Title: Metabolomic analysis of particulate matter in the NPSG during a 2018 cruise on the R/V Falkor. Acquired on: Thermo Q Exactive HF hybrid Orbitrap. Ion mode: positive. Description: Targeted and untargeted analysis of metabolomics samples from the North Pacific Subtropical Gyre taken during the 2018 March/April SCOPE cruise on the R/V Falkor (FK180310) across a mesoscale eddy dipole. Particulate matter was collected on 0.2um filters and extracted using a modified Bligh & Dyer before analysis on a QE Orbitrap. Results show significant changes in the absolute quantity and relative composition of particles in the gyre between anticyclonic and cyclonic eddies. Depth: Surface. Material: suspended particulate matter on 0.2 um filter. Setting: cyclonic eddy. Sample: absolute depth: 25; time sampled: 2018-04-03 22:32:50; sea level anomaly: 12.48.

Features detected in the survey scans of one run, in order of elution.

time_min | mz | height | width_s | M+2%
20.62 | 215.093 | 2.7e5 | 422 | -
20.62 | 94.546 | 2.0e5 | 27 | -
20.62 | 103.956 | 1.0e5 | 544 | -
20.62 | 165.012 | 9.4e4 | 22 | -
20.62 | 174.946 | 7.5e4 | 16 | -
20.62 | 184.920 | 6.6e4 | 14 | -
20.62 | 313.163 | 5.5e4 | 12 | -
20.62 | 90.526 | 4.8e4 | 46 | -
20.64 | 158.027 | 1.5e5 | 28 | -
20.64 | 121.966 | 1.5e5 | 93 | -
20.64 | 152.128 | 1.1e5 | 58 | -
20.64 | 285.131 | 7.4e4 | 12 | -
20.64 | 392.855 | 3.8e4 | 45 | -
20.65 | 242.914 | 2.2e5 | 42 | -
20.65 | 271.115 | 9.7e4 | 28 | -
20.65 | 228.902 | 6.8e4 | 5 | -
20.65 | 105.954 | 4.8e4 | 15 | -
20.66 | 313.996 | 8.6e4 | 12 | -
20.66 | 482.842 | 7.3e4 | 22 | -
20.66 | 163.978 | 7.2e4 | 12 | -
20.66 | 118.123 | 7.0e4 | 23 | -
20.66 | 290.269 | 4.0e4 | 12 | -
20.68 | 94.547 | 1.3e5 | 14 | -
20.68 | 255.121 | 8.9e4 | 19 | -
20.68 | 326.884 | 6.2e4 | 60 | -
20.68 | 128.992 | 5.6e4 | 8 | -
20.70 | 252.916 | 3.2e5 | 49 | -
20.70 | 348.878 | 9.5e4 | 16 | -
20.70 | 141.001 | 9.0e4 | 19 | -
20.71 | 80.948 | 1.2e5 | 35 | -
20.71 | 188.948 | 9.4e4 | 12 | -
20.71 | 152.047 | 6.5e4 | 10 | -
20.73 | 266.929 | 1.7e5 | 42 | -
20.73 | 210.943 | 7.7e4 | 4 | -
20.73 | 128.917 | 7.2e4 | 9 | -
20.74 | 438.865 | 1.8e5 | 43 | -
20.74 | 128.817 | 1.3e5 | 10 | -
20.74 | 677.776 | 9.2e4 | 14 | -
20.74 | 269.136 | 9.0e4 | 32 | -
20.74 | 120.941 | 7.5e4 | 14 | -
20.74 | 189.957 | 6.5e4 | 18 | -
20.74 | 865.282 | 5.6e4 | 6 | -
20.76 | 91.543 | 5.8e4 | 6 | -
20.77 | 92.037 | 3.0e5 | 13 | -
20.77 | 571.811 | 1.7e5 | 47 | -
20.77 | 418.847 | 1.3e5 | 16 | -
20.77 | 95.050 | 9.9e4 | 28 | -
20.77 | 360.897 | 7.5e4 | 11 | -
20.79 | 129.332 | 2.8e5 | 19 | -
20.79 | 334.865 | 2.4e5 | 41 | -
20.79 | 227.276 | 1.5e5 | 18 | -
20.79 | 128.847 | 1.4e5 | 11 | -
20.79 | 454.843 | 1.4e5 | 31 | -
20.79 | 89.072 | 1.2e5 | 7 | -
20.79 | 293.136 | 6.8e4 | 8 | -
20.80 | 333.902 | 1.2e5 | 17 | -
20.82 | 334.898 | 9.9e4 | 25 | -
20.82 | 638.778 | 9.0e4 | 11 | -
20.83 | 214.939 | 1.6e5 | 36 | -
20.83 | 226.905 | 1.3e5 | 21 | -
20.85 | 372.893 | 2.5e5 | 48 | -
20.85 | 532.814 | 1.8e5 | 43 | -
20.85 | 283.115 | 1.2e5 | 20 | -
20.85 | 582.338 | 1.2e5 | 9 | -
20.85 | 128.878 | 9.8e4 | 5 | -
20.86 | 531.817 | 2.0e5 | 40 | -
20.86 | 442.863 | 1.6e5 | 35 | -
20.86 | 111.040 | 1.1e5 | 15 | -
20.86 | 212.033 | 8.9e4 | 23 | -
20.88 | 294.952 | 2.3e5 | 48 | -
20.88 | 398.841 | 1.2e5 | 31 | -
20.88 | 229.950 | 1.2e5 | 15 | -
20.88 | 228.940 | 1.0e5 | 19 | -
20.88 | 95.050 | 1.0e5 | 11 | -
20.88 | 506.835 | 9.0e4 | 7 | -
20.89 | 440.829 | 2.0e5 | 38 | -
20.89 | 382.867 | 1.6e5 | 22 | -
20.89 | 506.874 | 1.1e5 | 22 | -
20.89 | 560.358 | 1.1e5 | 8 | -
20.89 | 233.991 | 1.1e5 | 13 | -
20.89 | 90.092 | 9.5e4 | 8 | -
20.89 | 273.737 | 7.3e4 | 6 | -
20.91 | 294.874 | 1.2e5 | 23 | -
20.91 | 60.064 | 1.1e5 | 41 | -
20.92 | 216.086 | 1.0e5 | 80 | -
20.92 | 315.907 | 1.0e5 | 11 | -
20.94 | 60.056 | 1.3e5 | 41 | -
20.94 | 128.876 | 1.1e5 | 22 | -
20.95 | 129.031 | 2.1e5 | 14 | -
20.95 | 227.278 | 2.1e5 | 21 | -
20.97 | 647.781 | 1.1e5 | 4 | -
20.97 | 863.815 | 1.1e5 | 11 | -
20.97 | 677.777 | 6.5e4 | 4 | -
20.98 | 400.870 | 2.3e5 | 37 | -
20.98 | 529.357 | 1.3e5 | 8 | -
20.98 | 166.046 | 1.2e5 | 9 | -
20.98 | 119.090 | 1.2e5 | 6 | -
20.98 | 124.076 | 1.1e5 | 17 | -
20.99 | 166.065 | 1.4e5 | 9 | -
21.01 | 253.105 | 2.1e5 | 15 | -
